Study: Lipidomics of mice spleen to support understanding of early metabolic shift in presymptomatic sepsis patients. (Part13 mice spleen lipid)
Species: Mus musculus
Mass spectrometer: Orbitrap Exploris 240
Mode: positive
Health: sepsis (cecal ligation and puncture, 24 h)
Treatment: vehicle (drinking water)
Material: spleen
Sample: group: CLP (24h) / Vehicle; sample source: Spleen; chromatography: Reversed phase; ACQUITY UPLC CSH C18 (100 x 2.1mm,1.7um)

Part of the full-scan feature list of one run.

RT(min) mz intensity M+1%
2.93 225.060 1.1e7 -
2.93 633.150 9.9e6 -
2.93 634.151 8.5e6 66
2.93 225.043 7.0e6 -
2.93 241.074 6.7e6 -
2.93 299.062 5.4e6 -
2.93 429.089 5.3e6 39
2.95 389.112 1.3e7 26
2.95 285.010 4.5e6 -
3.04 614.142 3.9e6 51
3.15 381.298 3.4e7 24
3.15 742.637 1.4e7 43
3.15 747.592 1.0e7 45
3.15 801.576 8.7e6 48
3.15 557.443 6.6e6 72
3.15 739.606 6.3e6 41
3.21 614.143 1.1e7 52
3.23 445.120 9.4e7 43
3.23 522.204 8.1e7 47
3.23 550.235 5.2e6 46
3.23 429.089 5.1e6 37
3.26 554.176 1.7e7 51
3.26 519.139 1.1e7 48
3.27 468.441 5.2e7 33
3.27 503.108 3.9e6 46
3.33 371.316 1.8e7 24
3.33 393.298 6.8e6 26
3.33 416.374 4.1e6 25
3.44 371.101 2.1e7 34
3.44 478.178 1.9e7 41
3.45 723.588 7.0e6 42
3.45 362.298 5.8e6 47
3.46 630.173 1.6e7 59
3.46 658.204 6.4e6 59
3.46 538.145 6.4e6 49
3.46 595.135 3.9e6 54
3.57 368.425 8.1e6 27
3.58 538.145 7.8e7 49
3.58 521.118 6.1e7 47
3.58 566.176 4.5e6 47
3.63 723.588 4.4e6 45
3.69 532.391 3.2e7 37
3.69 459.302 1.0e7 30
3.69 476.329 9.2e6 31
3.69 504.360 8.0e6 32
3.69 518.376 3.9e6 35
3.71 540.426 1.6e7 36
3.74 702.214 2.4e9 68
3.74 730.245 6.6e7 73
3.74 445.120 4.3e7 36
3.74 371.101 3.5e7 29
3.74 758.276 2.8e7 77
3.74 685.187 2.6e7 63
3.74 724.143 1.2e7 -
3.74 707.168 1.2e7 69
3.74 429.089 1.1e7 -
3.74 203.086 1.0e7 -
3.74 725.142 9.4e6 49
3.74 297.082 9.0e6 -
3.74 359.028 6.8e6 32
3.74 225.043 6.5e6 -
3.74 463.130 5.7e6 49
3.74 743.239 4.2e6 -
3.75 202.078 4.4e7 11
3.75 667.176 4.1e7 58
3.75 744.262 2.1e7 50
3.75 223.064 1.8e7 -
3.75 355.070 1.5e7 29
3.75 723.142 1.4e7 -
3.75 315.093 1.1e7 20
3.75 299.062 7.8e6 -
3.75 430.089 5.8e6 -
3.75 519.139 4.3e6 -
3.77 593.158 1.8e7 59
3.80 628.195 1.1e7 50
3.93 338.342 3.4e7 25
3.93 675.676 2.9e7 48
3.95 688.162 9.3e6 63
4.04 669.155 4.0e6 65
4.09 470.420 5.8e6 32
4.12 667.177 1.7e7 66
4.12 595.137 4.5e6 57
4.16 596.223 2.3e8 56
4.16 519.139 3.3e7 48
4.16 202.078 4.4e6 13
4.17 624.255 8.3e6 63
4.36 762.180 4.7e7 69
4.39 790.212 4.2e6 73
4.47 552.197 5.6e7 53
4.47 371.101 1.1e7 27
4.47 445.120 4.2e6 40
4.51 801.552 7.5e6 55
4.51 822.482 5.1e6 56
4.56 612.163 1.4e8 58
4.56 595.137 7.3e6 53
4.60 554.442 6.7e6 36
4.72 552.197 1.2e7 -
4.72 553.197 7.3e6 58
4.74 804.264 8.1e7 77
4.74 790.248 5.6e6 -
4.75 817.259 3.9e6 -
4.76 776.232 2.2e9 74
4.76 832.295 3.6e7 77
4.76 797.162 1.6e7 65
4.76 819.283 1.5e7 65
4.76 371.101 1.1e7 38
4.76 355.070 1.0e7 23
4.76 777.326 9.5e6 -
4.76 781.187 9.4e6 67
4.76 445.120 9.1e6 39
4.76 203.086 7.8e6 -
4.76 299.062 7.5e6 19
4.76 777.160 6.3e6 -
4.76 784.185 4.6e6 -
4.76 429.089 3.8e6 -
4.77 202.078 3.8e7 10
4.77 741.195 2.9e7 70
4.77 818.281 1.7e7 -
4.77 359.028 5.6e6 32
4.77 809.261 4.9e6 -
4.77 803.245 4.0e6 -
4.78 389.112 4.8e6 -
4.82 726.530 1.8e7 54
4.82 670.468 1.6e7 49
4.86 552.197 6.6e6 48
4.93 762.180 7.7e7 70
4.94 790.211 5.4e6 79
4.97 836.199 4.5e6 74
5.03 568.457 1.1e7 37
5.27 686.182 7.7e6 65
5.30 762.180 6.1e7 71
5.30 804.227 4.9e6 74
5.30 783.110 4.6e6 68
5.31 790.211 1.4e7 72
5.39 854.569 1.2e7 55
5.42 698.274 7.9e6 63
5.43 670.242 2.7e8 61
5.43 593.158 7.7e6 61
5.43 912.197 5.8e6 90
5.43 202.078 3.8e6 12
5.55 790.212 6.2e6 72
5.56 762.180 1.2e7 70
5.67 912.197 6.7e6 85
5.68 612.200 4.2e6 54
5.69 940.228 4.1e6 90
5.70 830.569 1.5e7 52
5.74 780.554 9.7e6 46
5.76 686.182 9.9e7 65
5.76 742.245 9.4e6 67
5.77 836.199 7.4e6 71
5.77 730.538 6.1e6 44
5.83 940.229 5.6e6 91
5.83 968.260 5.3e6 90
5.84 912.197 1.3e7 81
5.88 626.216 9.3e7 61
5.88 654.247 4.2e6 66
5.89 371.101 4.8e6 30
5.97 762.180 1.3e7 68
5.99 756.554 1.2e7 47
6.00 593.158 5.8e6 56
6.09 806.569 4.9e7 53
6.09 702.214 1.1e7 -
6.09 703.215 7.8e6 64
6.09 685.187 6.1e6 -
6.09 686.187 5.1e6 60
6.11 780.554 5.9e6 47
6.14 878.283 6.0e7 83
6.14 894.301 1.0e7 55
6.16 906.314 3.8e7 77
6.16 871.180 1.2e7 79
6.16 815.214 1.2e7 79
6.16 851.360 9.5e6 71
6.16 355.070 9.2e6 31
6.16 299.062 6.7e6 20
6.17 850.251 1.6e9 81
6.17 891.276 4.2e6 -
6.18 202.078 2.3e7 11
6.18 892.300 1.5e7 84
6.18 851.335 6.4e6 -
6.18 203.086 4.3e6 -
6.18 359.028 4.1e6 29
6.26 626.216 1.1e7 62
6.31 702.214 5.9e7 65
6.31 685.187 1.6e7 68
6.31 595.137 1.3e7 55
6.31 730.245 1.1e7 65
6.31 723.143 5.2e6 63
6.31 744.260 4.2e6 72
6.34 782.569 4.4e7 48
6.34 836.199 9.4e6 83
6.35 698.499 1.2e7 46
6.37 754.562 1.4e7 52
6.49 626.216 7.3e6 56
6.55 685.187 1.2e7 63
6.55 723.143 1.1e7 67
6.56 702.214 2.6e8 67
6.56 595.137 4.8e7 55
6.56 730.245 2.8e7 65
6.56 667.177 2.4e7 62
6.56 707.169 1.3e7 59
6.56 744.260 1.2e7 66
6.56 733.244 6.5e6 47
6.56 563.074 4.7e6 51
6.56 651.145 4.5e6 55
6.56 202.078 3.9e6 14
6.56 758.276 3.9e6 74
6.60 732.244 1.4e7 -
6.60 759.588 1.0e7 44
6.60 832.585 8.2e6 57
6.60 764.521 6.6e6 48
6.62 816.590 5.2e6 55
6.62 570.547 4.4e6 36
6.63 756.554 1.2e7 44
6.63 882.601 6.6e6 58
6.63 912.197 3.9e6 83
6.65 744.554 1.7e7 44
6.66 369.352 4.5e6 25
6.69 766.574 6.0e6 46
6.71 703.575 2.9e8 44
6.74 725.557 8.4e6 45
6.82 806.569 1.3e8 51
6.82 828.551 6.0e6 54
6.89 706.538 3.1e7 43
7.00 738.647 7.3e6 47
7.04 832.585 1.7e7 53
7.05 836.544 1.2e7 51
7.10 792.590 6.9e6 50
7.10 858.601 5.2e6 53
7.17 744.260 2.3e8 68
7.17 772.292 8.5e6 73
7.23 536.165 1.7e7 49
7.23 760.201 4.3e6 67
7.28 732.554 8.0e7 45
7.28 904.591 4.0e7 52
7.28 887.564 9.0e6 52
7.28 627.535 5.8e6 47
7.30 821.530 4.2e6 -
7.33 782.569 9.0e8 48
7.33 764.523 3.8e7 48
7.33 804.551 2.9e7 49
7.33 858.600 6.0e6 57
7.34 202.078 6.5e6 -
7.35 820.525 7.7e6 -
7.40 748.527 5.9e6 50
7.51 760.201 4.6e7 73
7.51 880.262 1.7e7 82
7.51 816.263 4.5e6 80
7.52 705.591 8.7e6 43
7.52 908.293 8.1e6 83
7.52 894.277 6.5e6 80
7.53 852.230 4.5e7 82
7.53 817.193 7.2e6 67
7.55 836.199 5.7e6 75
7.56 808.585 1.7e8 51
7.56 790.538 1.4e7 51
7.56 830.567 5.2e6 58
7.58 812.544 2.1e7 54
7.58 700.573 4.8e6 48
7.62 780.551 2.5e7 49
7.62 790.575 7.8e6 49
7.62 796.525 7.2e6 53
7.63 758.569 8.2e8 47
7.64 669.155 6.5e6 -
7.64 670.156 4.6e6 65
7.65 776.232 5.6e7 72
7.65 741.195 3.4e7 66
7.65 202.078 6.4e6 14
7.68 838.560 4.7e6 58
7.69 804.264 1.2e7 70
7.70 818.279 4.2e6 81
7.83 700.234 8.0e7 66
7.84 728.266 4.5e6 65
7.85 788.544 7.4e6 44
7.87 784.585 1.3e8 49
7.87 834.601 2.2e7 55
7.87 806.567 7.4e6 -
7.87 852.230 4.1e6 72
7.89 740.523 3.7e7 46
7.95 720.554 1.6e7 41
8.00 793.594 4.7e6 -
8.03 792.591 1.0e7 -
8.03 891.233 4.6e6 -
8.06 924.270 1.2e9 89
8.06 980.333 4.0e7 93
8.06 850.251 1.7e7 76
8.06 966.317 1.3e7 89
8.06 202.078 1.3e7 13
8.06 946.200 7.9e6 81
8.06 945.199 7.5e6 -
8.06 925.149 7.1e6 89
8.06 925.392 7.1e6 92
8.06 359.028 5.6e6 26
8.06 355.070 5.5e6 31
8.06 925.173 5.4e6 -
8.06 926.171 5.1e6 56
8.06 815.214 4.9e6 68
8.06 299.062 4.5e6 25
8.06 890.233 3.9e6 -
8.07 952.301 4.3e7 82
8.09 889.232 5.6e6 -
8.10 743.174 7.5e6 63
8.12 766.538 1.8e7 50
8.16 753.613 7.7e7 45
8.16 908.293 1.5e7 91
8.16 857.185 6.2e6 80
8.17 852.230 3.6e7 77
8.17 894.278 7.5e6 79
8.17 817.193 5.1e6 -
8.17 873.160 5.1e6 78
8.17 818.194 4.3e6 76
8.19 880.262 1.7e7 78
8.20 810.601 1.7e7 -
8.20 911.292 5.8e6 -
8.20 752.607 5.4e6 -
8.21 818.606 1.5e7 56
8.23 716.523 1.1e7 45
8.23 811.604 8.4e6 27
8.23 746.570 5.9e6 46
8.25 784.585 4.0e7 50
8.25 766.575 2.7e7 48
8.29 776.233 8.1e6 71
8.30 748.528 4.2e7 47
8.47 796.585 5.1e6 45
8.48 742.538 5.3e6 46
8.51 718.575 4.0e6 -
8.53 774.543 7.5e6 51
8.68 768.590 3.2e7 49
8.70 954.154 4.8e6 88
8.83 772.585 4.2e6 47
8.88 794.606 5.7e7 51
8.97 1104.171 5.8e6 102
8.99 724.528 7.7e7 46
9.00 810.601 4.3e7 53
9.00 820.622 4.0e6 -
9.03 731.606 1.9e7 48
9.06 834.601 5.5e7 52
9.06 744.590 2.7e7 47
9.06 891.212 3.8e6 83
9.11 836.612 9.5e6 -
9.15 750.543 3.3e7 47
9.15 1468.132 1.0e7 94
9.15 202.078 5.5e6 -
9.16 734.569 9.0e8 44
9.16 756.551 3.5e7 45
9.16 772.526 9.0e6 47
9.22 840.575 5.9e6 52
9.24 770.605 1.6e7 46
9.24 837.617 4.1e6 29
9.42 783.570 7.6e6 28
9.46 760.585 3.3e8 46
9.46 782.567 1.5e7 -
9.52 818.279 1.7e8 78
9.55 926.251 6.7e6 86
9.56 610.184 2.5e7 59
9.56 846.311 6.1e6 76
9.59 613.183 4.1e6 -
9.66 611.609 4.2e6 40
9.69 538.519 1.6e7 36
9.69 560.501 9.6e6 36
9.70 520.509 1.2e7 35
9.70 768.554 4.9e6 45
9.73 790.560 4.8e6 -
9.77 810.601 2.9e8 51
9.77 792.554 4.0e7 51
9.77 832.583 1.3e7 51
9.78 924.271 3.9e6 93
9.80 786.601 7.2e7 50
9.84 834.220 1.9e7 80
9.85 894.187 7.0e7 82
9.85 922.218 1.7e7 87
9.86 950.249 4.1e6 90
9.87 836.617 1.8e7 54
9.88 936.234 6.1e6 82
10.17 984.237 1.6e7 92
10.17 1012.268 6.7e6 92
10.17 808.583 4.4e6 49
10.18 786.601 1.3e8 49
10.21 812.616 8.5e6 53
10.23 718.538 4.1e6 46
10.30 1044.204 1.4e7 99
10.41 774.253 4.8e7 73
10.42 855.149 4.1e6 82
10.44 862.251 1.6e7 77
10.44 876.267 4.2e6 86
10.45 834.220 1.2e8 77
10.45 718.574 5.3e6 52
10.47 817.193 9.7e6 75
10.51 1055.352 2.0e7 93
10.51 1054.352 1.9e7 -
10.51 202.078 1.3e7 11
10.51 1040.334 7.5e6 97
10.52 998.289 7.0e8 96
10.52 768.554 8.6e7 48
10.52 1019.217 4.7e6 99
10.52 999.427 4.7e6 93
10.52 999.180 4.0e6 87
10.54 1026.320 2.3e7 95
10.54 790.536 4.7e6 35
10.54 706.497 4.1e6 50
10.55 998.425 4.6e6 -
